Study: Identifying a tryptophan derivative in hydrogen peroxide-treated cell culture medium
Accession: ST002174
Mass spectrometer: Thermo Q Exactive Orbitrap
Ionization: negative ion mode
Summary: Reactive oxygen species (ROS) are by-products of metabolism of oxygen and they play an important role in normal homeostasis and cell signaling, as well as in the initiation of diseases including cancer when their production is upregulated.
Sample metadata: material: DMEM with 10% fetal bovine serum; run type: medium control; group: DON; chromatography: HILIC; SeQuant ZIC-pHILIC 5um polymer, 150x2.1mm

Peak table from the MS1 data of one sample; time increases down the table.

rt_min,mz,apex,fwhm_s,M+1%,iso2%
2.84,239.129,1.3e5,13,-,-
2.84,209.154,1.2e5,16,-,-
2.84,275.202,5.8e4,13,-,-
2.84,195.138,5.6e4,11,-,-
2.84,280.265,4.8e4,11,-,-
2.84,274.048,4.8e4,9,-,-
2.84,314.122,3.4e4,9,-,-
2.84,235.170,3.1e4,20,-,-
2.87,319.155,1.4e5,13,-,-
2.87,307.155,1.3e5,13,-,-
2.87,249.149,1.3e5,16,-,-
2.87,135.044,9.1e4,20,-,-
2.87,233.154,7.0e4,25,-,-
2.87,234.064,5.5e4,12,-,-
2.87,243.196,4.1e4,14,-,-
2.87,205.159,4.0e4,21,-,-
2.87,283.171,3.5e4,9,-,-
2.91,271.228,1.6e5,14,-,-
2.91,286.091,1.6e5,15,-,-
2.91,356.172,1.2e5,16,-,-
2.91,207.139,1.0e5,16,-,-
2.91,313.239,1.0e5,16,-,-
2.91,385.178,9.8e4,14,-,-
2.91,197.154,8.9e4,12,-,-
2.91,321.171,8.6e4,16,-,-
2.91,315.254,8.0e4,16,-,-
2.91,311.223,7.7e4,11,-,-
2.91,599.322,7.1e4,14,-,-
2.91,241.144,7.1e4,20,-,-
2.91,270.244,6.5e4,14,-,-
2.91,285.207,5.9e4,16,-,-
2.91,255.160,5.6e4,21,-,-
2.91,215.165,5.6e4,23,-,-
2.91,305.140,5.4e4,12,-,-
2.91,401.088,5.4e4,7,-,-
2.91,241.181,5.2e4,14,-,-
2.91,404.187,4.9e4,17,-,-
2.91,119.048,4.8e4,37,-,-
2.91,247.072,4.8e4,14,-,-
2.91,281.176,4.2e4,10,-,-
2.91,227.165,4.2e4,12,-,-
2.91,255.124,3.9e4,12,-,-
2.91,335.223,3.8e4,11,-,-
2.91,267.160,3.8e4,15,-,-
2.93,183.138,6.7e4,14,-,-
2.93,211.134,6.5e4,18,-,-
2.93,365.140,4.4e4,13,-,-
2.93,223.134,4.3e4,20,-,-
2.93,229.144,4.3e4,29,-,-
2.93,201.149,4.1e4,26,-,-
2.93,134.864,4.1e4,23,-,-
2.93,116.071,2.6e4,15,-,-
2.97,217.967,1.2e5,10,-,-
2.97,291.124,6.3e4,14,-,-
2.97,215.128,3.6e4,13,-,-
2.99,584.359,1.4e5,26,35,-
2.99,187.133,1.1e5,13,-,-
2.99,169.123,1.0e5,9,-,-
2.99,213.149,7.6e4,20,-,-
2.99,206.943,4.6e4,8,-,-
2.99,329.191,4.6e4,11,-,-
2.99,411.161,4.1e4,21,-,-
2.99,307.213,4.1e4,11,-,-
3.01,253.144,1.6e5,19,-,-
3.01,196.025,1.3e5,11,-,-
3.01,311.186,9.8e4,13,-,-
3.01,204.946,6.1e4,10,-,-
3.01,498.291,5.1e4,19,-,-
3.01,582.343,5.0e4,21,-,-
3.01,287.223,3.2e4,13,-,-
3.04,277.108,4.5e4,13,-,-
3.04,120.057,3.7e4,9,-,-
3.04,191.107,2.8e4,11,-,-
3.06,155.107,1.1e5,12,-,-
3.06,199.133,8.0e4,18,-,-
3.06,230.997,5.0e4,9,-,-
3.06,217.144,3.9e4,14,-,-
3.06,379.234,3.5e4,8,-,-
3.06,101.035,2.6e4,9,-,-
3.09,185.111,6.0e4,14,-,-
3.12,173.118,1.4e5,14,-,-
3.12,173.024,1.1e5,9,-,-
3.12,211.076,7.2e4,17,-,-
3.12,249.171,5.9e4,8,-,-
3.12,212.020,3.7e4,6,-,-
3.12,99.044,3.7e4,29,-,-
3.12,237.080,2.6e4,11,-,-
3.12,203.128,2.4e4,9,-,-
3.14,141.091,8.6e4,19,-,-
3.14,329.234,5.2e4,19,-,-
3.14,177.091,4.6e4,9,-,-
3.14,141.102,3.9e4,6,-,-
3.14,176.046,3.8e4,33,-,-
3.14,83.038,3.6e4,26,-,-
3.14,258.111,3.5e4,11,-,-
3.14,132.029,2.9e4,26,-,-
3.17,263.093,5.3e4,6,-,-
3.17,176.065,5.2e4,34,-,-
3.17,105.981,4.8e4,20,-,-
3.17,212.057,4.5e4,22,-,-
3.17,111.038,4.5e4,37,-,-
3.17,244.120,4.4e4,37,-,-
3.17,153.066,4.1e4,26,-,-
3.17,147.075,3.7e4,17,-,-
3.17,206.104,3.5e4,11,-,-
3.17,284.127,3.5e4,14,-,-
3.17,192.077,3.4e4,34,-,-
3.17,191.076,3.3e4,31,-,-
3.17,268.095,3.2e4,30,-,-
3.17,109.060,2.9e4,22,-,-
3.17,132.083,2.8e4,13,-,-
3.20,198.070,1.6e5,10,-,-
3.20,227.128,5.4e4,23,-,-
3.20,214.092,4.4e4,31,-,-
3.20,181.051,4.1e4,25,-,-
3.20,162.030,3.3e4,28,-,-
3.20,185.070,2.3e4,15,-,-
3.22,321.192,7.5e4,12,-,-
3.22,138.019,6.4e4,12,-,-
3.22,156.059,5.7e4,7,-,-
3.22,195.015,5.6e4,9,-,-
3.22,273.134,3.8e4,29,-,-
3.22,403.021,3.7e4,6,-,-
3.22,202.109,3.4e4,15,-,-
3.22,319.098,2.7e4,12,-,-
3.22,88.039,2.7e4,35,-,-
3.22,108.047,2.6e4,28,-,-
3.22,221.104,2.4e4,15,-,-
3.25,237.113,1.4e5,9,-,-
3.25,185.118,1.0e5,19,-,-
3.25,448.307,9.7e4,12,-,-
3.25,179.071,9.4e4,9,-,-
3.25,121.028,8.9e4,21,-,-
3.25,226.994,8.5e4,14,-,-
3.25,170.985,7.1e4,9,-,-
3.25,105.058,5.9e4,22,-,-
3.25,226.181,5.5e4,25,-,-
3.25,277.156,5.5e4,9,-,-
3.25,243.977,4.5e4,8,-,-
3.25,188.082,4.4e4,29,-,-
3.25,256.095,4.0e4,25,-,-
3.25,153.077,4.0e4,61,-,-
3.25,139.070,3.8e4,23,-,-
3.25,217.073,3.8e4,37,-,-
3.25,254.116,3.8e4,33,-,-
3.25,162.041,3.2e4,31,-,-
3.25,294.111,2.9e4,9,-,-
3.25,279.111,2.9e4,12,-,-
3.25,258.921,2.8e4,15,-,-
3.27,179.034,4.6e4,17,-,-
3.27,148.087,4.0e4,17,-,-
3.27,135.038,3.8e4,34,-,-
3.27,146.048,3.7e4,29,-,-
3.27,186.041,3.5e4,28,-,-
3.27,110.071,3.3e4,28,-,-
3.27,113.060,3.3e4,30,-,-
3.27,225.007,2.9e4,6,-,-
3.27,259.095,2.8e4,9,-,-
3.27,98.966,2.5e4,8,-,-
3.29,107.015,1.4e5,33,-,-
3.29,159.102,1.1e5,19,-,-
3.29,195.029,5.7e4,8,-,-
3.29,131.060,4.8e4,31,-,-
3.29,83.010,4.3e4,36,-,-
3.29,119.043,3.9e4,107,-,-
3.29,109.019,3.7e4,37,-,-
3.29,125.054,3.4e4,28,-,-
3.29,195.088,3.3e4,25,-,-
3.29,241.120,3.2e4,33,-,-
3.29,96.032,3.2e4,28,-,-
3.29,217.092,2.9e4,11,-,-
3.29,116.958,2.8e4,25,-,-
3.29,118.041,2.5e4,11,-,-
3.32,165.018,1.4e5,8,-,-
3.32,243.171,1.1e5,8,-,-
3.32,228.160,1.0e5,6,-,-
3.32,213.113,7.1e4,16,-,-
3.32,285.126,3.4e4,8,-,-
3.32,265.121,3.0e4,7,-,-
3.35,281.161,1.3e5,7,-,-
3.35,241.996,1.1e5,8,-,-
3.35,182.093,1.1e5,7,-,-
3.35,231.123,9.4e4,7,-,-
3.35,201.113,8.6e4,24,-,-
3.35,245.139,6.2e4,9,-,-
3.35,127.075,5.9e4,10,-,-
3.35,229.108,5.5e4,11,-,-
3.35,243.124,5.2e4,14,-,-
3.35,241.108,4.9e4,16,-,-
3.35,257.139,4.4e4,36,-,-
3.35,196.984,4.1e4,7,-,-
3.35,185.027,3.7e4,7,-,-
3.35,255.124,3.2e4,11,-,-
3.35,134.060,3.1e4,8,-,-
3.35,85.040,3.1e4,32,-,-
3.35,166.098,2.8e4,14,-,-
3.38,263.150,1.5e5,7,-,-
3.38,199.097,1.4e5,8,-,-
3.38,165.055,1.3e5,7,-,-
3.38,311.187,1.2e5,7,-,-
